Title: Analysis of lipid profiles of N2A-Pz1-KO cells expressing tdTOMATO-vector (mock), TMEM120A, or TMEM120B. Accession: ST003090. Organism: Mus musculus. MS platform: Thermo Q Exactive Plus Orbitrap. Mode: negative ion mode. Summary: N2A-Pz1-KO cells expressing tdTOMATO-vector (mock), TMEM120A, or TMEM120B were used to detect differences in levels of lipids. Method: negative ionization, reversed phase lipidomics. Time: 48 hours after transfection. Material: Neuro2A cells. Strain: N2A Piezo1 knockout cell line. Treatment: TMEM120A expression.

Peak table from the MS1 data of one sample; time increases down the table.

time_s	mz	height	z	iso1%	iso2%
540	591.2912	1.6e5	1	30	-
540	305.0485	6.0e4	-	-	-
540	586.3722	1.5e5	-	-	-
541	647.3198	2.5e5	1	41	-
541	235.0224	7.6e4	-	-	-
541	557.3093	2.3e5	-	-	-
541	311.2226	1.3e5	-	-	-
541	622.3336	9.1e4	-	-	-
541	208.9908	5.5e4	-	-	-
541	209.9901	5.2e4	-	-	-
541	253.2172	4.6e4	-	-	-
542	404.3379	7.9e4	-	-	-
542	261.0242	6.6e4	-	-	-
542	969.5985	5.4e4	-	-	-
542	204.9423	1.8e5	-	-	-
542	585.3041	9.8e4	-	-	-
542	313.2383	8.5e4	-	-	-
542	587.3756	4.7e4	-	-	-
542	418.2136	4.6e4	-	-	-
543	482.2886	1.3e5	1	31	-
543	261.0415	2.0e5	-	-	-
543	951.5522	9.3e4	1	50	-
544	423.2514	9.2e4	-	-	-
544	303.1790	6.9e4	-	-	-
544	993.5980	5.4e4	1	77	-
544	976.5541	4.6e4	-	-	-
544	305.1946	1.0e5	-	-	-
544	596.2988	5.1e4	-	-	-
544	635.3199	5.1e4	-	-	-
545	417.2103	1.8e5	-	-	-
545	283.2277	1.3e5	-	-	-
545	281.1732	7.0e4	-	-	-
545	304.1983	6.0e4	-	-	-
545	927.5495	5.4e4	-	-	-
545	627.3496	2.6e5	-	-	-
546	227.0539	2.8e5	-	-	-
546	588.3303	4.8e4	-	-	-
546	660.3488	1.8e5	1	37	-
546	684.3504	1.3e5	1	38	-
546	741.3836	8.5e4	-	-	-
546	438.2625	8.0e4	-	-	-
546	708.3501	5.5e4	-	-	-
547	351.2208	4.0e5	1	19	-
547	742.3529	6.7e4	1	33	-
547	331.2043	5.5e4	-	-	-
548	459.2514	2.6e5	1	28	-
548	442.2954	1.5e5	-	-	-
548	564.3303	9.5e4	-	-	-
548	705.3242	9.4e4	-	-	-
548	766.3546	6.1e4	-	-	-
548	654.3982	5.4e4	-	-	-
548	321.2433	5.0e4	-	-	-
548	200.1736	1.3e5	-	-	-
548	1043.6128	6.1e4	-	-	-
548	510.2832	4.8e4	-	-	-
549	300.2259	1.3e5	-	-	-
549	512.2776	4.9e4	-	-	-
550	443.2988	5.0e4	-	-	-
550	599.2575	5.6e4	-	-	-
551	517.2544	1.2e5	-	-	-
551	470.2540	5.7e4	-	-	-
552	266.1511	1.0e5	-	-	-
552	485.3676	5.0e4	-	-	-
552	239.0596	1.6e5	-	-	-
552	688.2854	9.1e4	-	-	-
552	557.3551	8.1e4	-	-	-
552	936.5389	7.8e4	1	56	-
552	585.2556	7.0e4	-	-	-
552	828.2919	5.9e4	-	-	-
552	343.2658	5.8e4	-	-	-
552	338.1317	5.4e4	-	-	-
552	997.6199	5.3e4	-	-	-
552	291.1964	4.7e4	-	-	-
553	548.2988	4.0e5	1	26	-
553	281.2485	1.2e5	1	25	-
553	281.2120	7.8e4	-	-	-
553	480.2917	5.7e4	-	-	-
553	321.2103	3.5e5	-	-	-
553	227.0539	3.5e5	-	-	-
553	449.2672	2.8e5	-	-	-
553	978.5705	2.5e5	-	-	-
553	640.2842	1.8e5	1	35	-
553	330.2648	1.4e5	1	27	-
553	600.2030	1.3e5	-	-	-
553	770.2898	5.9e4	-	-	-
553	1047.5474	5.9e4	1	97	-
553	518.2578	5.7e4	-	-	-
553	560.2873	5.6e4	-	-	-
553	460.4002	5.3e4	-	-	-
553	499.9252	4.9e4	-	-	-
553	561.2556	4.8e4	-	-	-
554	300.2623	1.1e5	-	-	-
554	571.3516	7.9e4	-	-	-
554	353.2155	7.2e4	-	-	-
554	500.6349	6.5e4	-	-	-
554	576.2034	6.4e4	-	-	-
554	490.2936	5.6e4	-	-	-
554	232.0488	5.6e4	-	-	-
554	615.3784	5.2e4	-	-	-
554	912.5394	5.1e4	-	-	-
554	395.2471	3.9e5	-	-	-
554	1025.5665	1.9e5	1	66	-
554	713.3528	1.8e5	1	38	-
554	953.5678	1.5e5	-	-	-
554	1023.5481	1.4e5	1	61	-
554	1019.6130	1.4e5	1	65	-
554	250.1529	1.1e5	-	-	-
554	270.2154	1.0e5	-	-	-
554	233.0452	6.5e4	-	-	-
554	293.1755	5.8e4	-	-	-
555	606.2807	3.9e5	1	41	8
555	664.2838	3.1e5	1	37	-
555	999.5486	1.6e5	1	31	-
555	484.3643	1.1e5	-	-	-
555	979.5733	8.3e4	-	-	-
555	534.2618	6.9e4	-	-	-
555	644.2966	6.5e4	-	-	-
555	549.0358	6.2e4	-	-	-
555	608.3561	5.5e4	-	-	-
555	747.2913	4.9e4	-	-	-
555	601.2061	4.9e4	-	-	-
555	658.2668	4.8e4	-	-	-
555	1081.5529	4.8e4	-	-	-
555	611.3201	1.8e5	1	34	-
555	322.2136	7.9e4	-	-	-
555	722.2881	7.5e4	-	-	-
555	598.2549	5.2e4	-	-	-
555	274.1448	4.7e4	-	-	-
556	538.3504	1.3e5	1	32	-
556	527.3252	1.0e5	-	-	-
556	276.1603	9.4e4	-	-	-
556	954.5709	7.8e4	-	-	-
556	396.2504	9.2e4	-	-	-
556	514.2934	6.9e4	-	-	-
556	388.3066	5.6e4	-	-	-
557	559.2844	2.7e5	-	-	-
557	622.3725	1.6e5	1	25	-
557	267.1601	7.8e4	-	-	-
557	361.1868	5.7e4	-	-	-
557	417.2409	1.0e5	-	-	-
557	690.3011	6.1e4	-	-	-
558	439.2732	2.9e5	1	25	-
558	205.1597	2.5e5	1	18	-
558	535.3037	1.2e5	-	-	-
558	1027.5807	7.8e4	-	-	-
558	975.5496	6.2e4	-	-	-
558	488.2779	4.0e5	1	34	-
558	217.0347	3.0e5	-	-	-
558	483.2996	1.9e5	1	24	-
558	746.2877	1.2e5	-	-	-
558	315.2538	7.5e4	-	-	-
558	251.1652	6.7e4	-	-	-
558	393.2409	5.4e4	-	-	-
559	266.1511	1.0e5	-	-	-
559	552.2936	6.5e4	-	-	-
559	965.5674	5.2e4	-	-	-
559	534.2807	4.9e4	-	-	-
559	482.2539	4.8e4	-	-	-
560	485.2669	9.3e4	-	-	-
561	201.0255	1.5e5	-	-	-
561	1159.6189	4.7e4	-	-	-
562	457.3644	4.9e4	-	-	-
562	203.0334	2.4e5	-	-	-
562	996.6172	2.1e5	-	-	-
562	800.3574	8.1e4	1	59	-
562	612.3881	5.1e4	-	-	-
562	215.1288	5.0e4	-	-	-
562	698.3651	4.8e4	-	-	-
563	1077.6177	8.1e4	1	60	-
563	226.0576	2.1e5	-	-	-
563	530.3012	1.7e5	1	39	-
563	339.2902	1.1e5	-	-	-
563	1053.6160	6.2e4	-	-	-
563	763.3287	6.1e4	-	-	-
563	306.0449	5.3e4	-	-	-
563	669.2777	5.3e4	-	-	-
563	730.3874	4.7e4	-	-	-
564	995.6139	3.4e5	-	-	-
564	971.6143	2.4e5	1	56	21
564	622.3336	9.4e4	-	-	-
564	617.3654	9.1e4	-	-	-
564	412.3431	8.3e4	-	-	-
564	1132.6877	7.3e4	-	-	-
564	526.3506	7.2e4	-	-	-
564	361.2744	6.8e4	-	-	-
564	1045.6277	6.6e4	-	-	-
564	640.3466	6.2e4	-	-	-
564	1079.6322	5.3e4	-	-	-
564	481.2953	5.2e4	-	-	-
564	227.1288	5.1e4	-	-	-
564	654.3065	5.0e4	-	-	-
564	718.3533	2.5e5	1	39	-
564	697.3581	8.5e4	-	-	-
564	327.1561	5.9e4	-	-	-
564	375.2365	5.1e4	-	-	-
565	1094.6562	2.2e5	1	64	-
565	998.6326	1.5e5	-	-	-
565	523.3037	9.9e4	-	-	-
565	532.2984	8.8e4	-	-	-
565	409.2722	7.7e4	-	-	-
565	265.1637	2.4e5	-	-	-
565	616.3617	2.0e5	-	-	-
565	1157.6992	1.3e5	1	67	-
565	223.1703	1.2e5	-	-	-
565	211.1703	1.2e5	-	-	-
565	469.2933	1.0e5	-	-	-
565	241.1445	9.0e4	-	-	-
565	729.3837	7.5e4	-	-	-
565	554.7618	7.0e4	-	-	-
566	681.3245	3.7e5	1	27	-
566	1021.6285	3.5e5	1	50	-
566	557.3206	1.5e5	1	34	-
566	403.2678	9.2e4	-	-	-
566	1103.6313	5.9e4	-	-	-
566	365.2332	5.2e4	-	-	-
566	301.1657	4.9e4	-	-	-
566	1120.6713	1.5e5	1	75	21
566	506.3113	1.3e5	-	-	-
566	1131.6846	1.2e5	-	-	-
566	606.3674	7.8e4	-	-	-
566	318.2140	6.3e4	-	-	-
567	505.3021	7.1e4	-	-	-
567	481.3125	1.5e5	-	-	-
567	462.2705	6.7e4	-	-	-
567	1096.6626	6.0e4	-	-	-
567	399.2557	4.7e4	-	-	-
568	214.1893	1.7e5	-	-	-
568	579.3066	1.3e5	-	-	-
568	649.3352	6.7e4	-	-	-
568	1183.7142	6.0e4	-	-	-
568	686.3656	5.8e4	-	-	-
568	303.2020	4.9e4	-	-	-
568	261.1877	3.8e5	1	16	-
568	261.0241	5.2e4	-	-	-
568	1078.7077	4.8e4	-	-	-
569	608.2963	3.0e5	1	43	-
569	295.1580	1.5e5	-	-	-
569	694.5037	1.4e5	1	39	-
569	547.2842	1.1e5	-	-	-
569	363.1762	1.0e5	-	-	-
569	405.1361	5.2e4	-	-	-
569	605.3645	3.4e5	-	-	-
569	1047.6433	1.7e5	-	-	-
569	578.3104	7.9e4	-	-	-
569	467.2434	4.8e4	-	-	-
569	802.5229	4.7e4	-	-	-
569	388.1550	4.7e4	-	-	-
570	475.2891	2.1e5	-	-	-
570	401.1421	1.3e5	-	-	-
570	720.5191	1.3e5	-	-	-
570	260.1913	1.0e5	-	-	-
570	319.2102	8.9e4	-	-	-
570	396.1790	7.0e4	-	-	-
570	539.3177	5.7e4	-	-	-
570	575.3178	4.6e4	-	-	-
570	546.2808	3.2e5	-	-	-
570	461.2670	2.7e5	-	-	-
570	403.1391	9.8e4	-	-	-
570	628.2841	7.2e4	-	-	-
570	464.1378	6.2e4	-	-	-
571	304.1983	3.4e5	-	-	-
571	1019.6345	1.5e5	1	52	-
571	738.3918	9.7e4	-	-	-
571	402.2714	6.5e4	-	-	-
571	538.3141	1.9e5	-	-	-
571	467.2775	1.6e5	1	37	-
571	592.3614	1.0e5	-	-	-
572	201.1770	1.9e5	-	-	-
572	390.2680	1.3e5	-	-	-
572	313.2383	8.2e4	-	-	-
572	947.6146	8.0e4	-	-	-
572	769.4165	7.7e4	-	-	-
572	574.3149	1.3e5	-	-	-
572	1003.6039	9.2e4	-	-	-
572	259.1913	8.2e4	-	-	-
572	1079.6304	7.7e4	-	-	-
572	396.2156	7.3e4	-	-	-
572	955.5832	7.2e4	-	-	-
572	356.1865	7.0e4	-	-	-
572	486.3407	6.9e4	-	-	-
572	409.0873	6.6e4	-	-	-
572	416.0217	5.9e4	-	-	-
572	466.1347	5.6e4	-	-	-
572	482.2535	5.0e4	-	-	-
573	626.3387	3.5e5	1	26	-
573	737.3884	1.9e5	-	-	-
573	534.2807	1.4e5	-	-	-
573	335.2170	1.2e5	-	-	-
573	1055.6303	9.9e4	-	-	-
573	548.4162	6.8e4	-	-	-
573	309.1738	6.5e4	-	-	-
573	828.4893	5.5e4	-	-	-
573	609.9017	4.7e4	-	-	-
573	377.2458	4.7e4	-	-	-
573	311.2590	4.6e4	-	-	-
573	235.1702	1.8e5	-	-	-
573	1005.5978	1.7e5	1	54	-
573	306.1980	1.0e5	-	-	-
573	727.3679	1.0e5	1	54	-
573	513.3094	7.7e4	-	-	-
573	643.3033	7.2e4	-	-	-
573	931.5812	6.5e4	1	57	-
573	225.1495	6.4e4	-	-	-
574	997.6295	2.2e5	-	-	-
574	281.2487	1.5e5	-	-	-
574	602.2184	8.5e4	-	-	-
574	259.9992	5.3e4	-	-	-
574	516.3091	4.9e4	-	-	-
574	365.2367	4.9e4	-	-	-
574	983.6048	8.8e4	-	-	-
574	1078.6244	7.7e4	-	-	-
575	421.2722	2.3e5	-	-	-
575	270.2155	1.5e5	-	-	-
575	1048.6470	1.2e5	-	-	-
575	726.4568	9.6e4	-	-	-
575	375.2364	8.5e4	-	-	-
575	411.0844	7.7e4	-	-	-
575	1105.6474	6.7e4	-	-	-
575	369.1966	5.7e4	-	-	-
576	573.3902	7.2e4	-	-	-
576	721.5225	5.4e4	-	-	-
576	341.1950	5.1e4	-	-	-
576	1004.5834	4.7e4	-	-	-
576	586.3988	1.7e5	-	-	-
576	1108.7567	1.3e5	-	-	-
576	712.4408	6.7e4	-	-	-
576	255.1601	6.2e4	-	-	-
576	501.3065	5.8e4	-	-	-
576	680.3248	5.0e4	-	-	-
577	664.4187	1.7e5	-	-	-
577	648.3494	1.4e5	1	32	-
577	664.3705	1.4e5	-	-	-
577	1045.6496	1.3e5	1	72	-
577	1007.6923	5.2e4	-	-	-
577	435.2880	5.0e4	-	-	-
577	727.4602	4.9e4	-	-	-
577	583.3359	1.5e5	1	48	-
577	1183.7139	1.4e5	-	-	-
577	568.3618	1.4e5	-	-	-
577	579.9117	6.0e4	-	-	-
577	234.0260	5.6e4	-	-	-
577	343.2486	5.6e4	-	-	-
577	215.0924	4.7e4	-	-	-
578	507.3280	1.5e5	-	-	-
578	257.2122	1.0e5	-	-	-
578	642.3770	2.6e5	1	40	-
578	580.8067	8.0e4	-	-	-
578	374.2401	7.1e4	-	-	-
578	1109.7601	6.9e4	-	-	-
578	724.3812	6.3e4	-	-	-
578	552.3664	5.9e4	-	-	-
578	365.1653	5.4e4	-	-	-
579	361.2593	3.9e5	1	24	-
579	556.3174	2.1e5	-	-	-
579	583.3247	6.2e4	-	-	-
579	377.2269	6.1e4	-	-	-
579	579.9224	4.6e4	-	-	-
579	558.3142	9.2e4	-	-	-
579	598.3069	7.0e4	-	-	-
579	1104.7224	6.2e4	-	-	-
579	387.2902	5.1e4	-	-	-
580	744.3685	3.5e5	-	-	-
580	1184.7176	9.9e4	1	39	-
580	572.2975	7.8e4	-	-	-
580	226.0576	2.2e5	-	-	-
580	506.3144	1.6e5	1	41	-
580	826.3724	8.8e4	-	-	-
580	239.1288	8.4e4	-	-	-
580	220.0286	6.0e4	-	-	-
581	797.4473	1.9e5	1	48	-
581	278.1760	5.2e4	-	-	-
581	410.3276	5.0e4	-	-	-
581	730.3531	4.7e4	-	-	-
581	551.3177	1.6e5	1	32	-
581	491.2968	1.6e5	-	-	-
581	745.3718	1.1e5	-	-	-
581	669.4081	1.1e5	-	-	-
581	318.9045	4.6e4	-	-	-
582	261.0415	1.3e5	-	-	-
582	1163.6496	7.7e4	-	-	-
583	666.2993	7.7e4	-	-	-
583	745.4048	6.1e4	-	-	-
583	273.9763	5.9e4	-	-	-
583	537.3190	3.5e5	1	28	-
583	1081.6490	2.8e5	1	51	-
583	1006.6889	1.5e5	1	42	-
583	709.4303	1.0e5	-	-	-
583	484.3309	8.3e4	-	-	-
583	565.3113	6.4e4	-	-	-
584	563.2713	1.5e5	-	-	-
584	576.2708	1.1e5	-	-	-
584	1049.6589	7.8e4	-	-	-
584	435.2752	5.1e4	-	-	-
584	281.2487	1.5e5	-	-	-
584	538.3510	1.4e5	-	-	-
584	566.3077	1.1e5	-	-	-
584	212.1373	9.9e4	-	-	-
584	541.2890	9.8e4	-	-	-
584	1061.5816	8.6e4	1	82	-
584	311.2590	5.0e4	-	-	-
